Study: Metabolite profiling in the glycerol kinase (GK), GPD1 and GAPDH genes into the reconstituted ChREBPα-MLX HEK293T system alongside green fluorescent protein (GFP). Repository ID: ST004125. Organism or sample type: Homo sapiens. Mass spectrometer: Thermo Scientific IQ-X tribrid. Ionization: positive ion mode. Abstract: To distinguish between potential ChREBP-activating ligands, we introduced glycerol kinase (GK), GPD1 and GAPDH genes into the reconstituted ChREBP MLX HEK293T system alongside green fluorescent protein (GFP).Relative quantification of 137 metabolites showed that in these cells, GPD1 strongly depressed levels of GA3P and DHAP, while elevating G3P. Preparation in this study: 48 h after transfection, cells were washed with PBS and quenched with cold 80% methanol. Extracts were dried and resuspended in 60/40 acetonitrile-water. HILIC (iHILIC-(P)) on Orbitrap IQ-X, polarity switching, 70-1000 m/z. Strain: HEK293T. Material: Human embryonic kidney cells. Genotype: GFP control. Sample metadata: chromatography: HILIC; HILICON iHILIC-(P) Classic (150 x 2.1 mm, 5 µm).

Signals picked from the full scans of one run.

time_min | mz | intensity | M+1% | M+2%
1.49 | 239.164 | 5.5e5 | - | -
1.49 | 237.149 | 5.2e5 | - | -
1.49 | 253.180 | 4.2e5 | - | -
1.49 | 257.175 | 3.6e5 | - | -
1.49 | 90.091 | 3.2e5 | - | -
1.49 | 269.211 | 3.2e5 | - | -
1.49 | 283.191 | 3.1e5 | - | -
1.49 | 237.185 | 2.6e5 | - | -
1.49 | 233.117 | 2.2e5 | - | -
1.49 | 346.169 | 1.7e5 | - | -
1.49 | 323.148 | 1.6e5 | - | -
1.49 | 288.127 | 1.4e5 | - | -
1.49 | 339.121 | 1.4e5 | - | -
1.49 | 330.137 | 1.4e5 | - | -
1.49 | 325.105 | 1.2e5 | - | -
1.49 | 250.988 | 1.2e5 | - | -
1.49 | 306.155 | 1.2e5 | - | -
1.49 | 239.139 | 1.1e5 | - | -
1.49 | 371.316 | 1.0e5 | - | -
1.49 | 147.076 | 1.0e5 | - | -
1.49 | 372.148 | 7.1e4 | - | -
1.49 | 95.060 | 6.9e4 | - | -
1.49 | 353.100 | 6.1e4 | - | -
1.49 | 148.060 | 5.8e4 | - | -
1.52 | 260.186 | 3.2e5 | - | -
1.52 | 197.154 | 2.6e5 | - | -
1.52 | 179.143 | 2.2e5 | - | -
1.52 | 309.132 | 1.6e5 | - | -
1.52 | 295.116 | 1.6e5 | - | -
1.52 | 187.097 | 1.3e5 | - | -
1.52 | 353.158 | 1.1e5 | - | -
1.52 | 128.071 | 1.0e5 | - | -
1.52 | 262.165 | 1.0e5 | - | -
1.52 | 228.131 | 9.7e4 | - | -
1.52 | 213.099 | 9.7e4 | - | -
1.52 | 563.265 | 9.4e4 | - | -
1.52 | 187.126 | 9.1e4 | - | -
1.52 | 321.132 | 9.1e4 | - | -
1.52 | 172.153 | 8.9e4 | - | -
1.52 | 267.099 | 8.5e4 | - | -
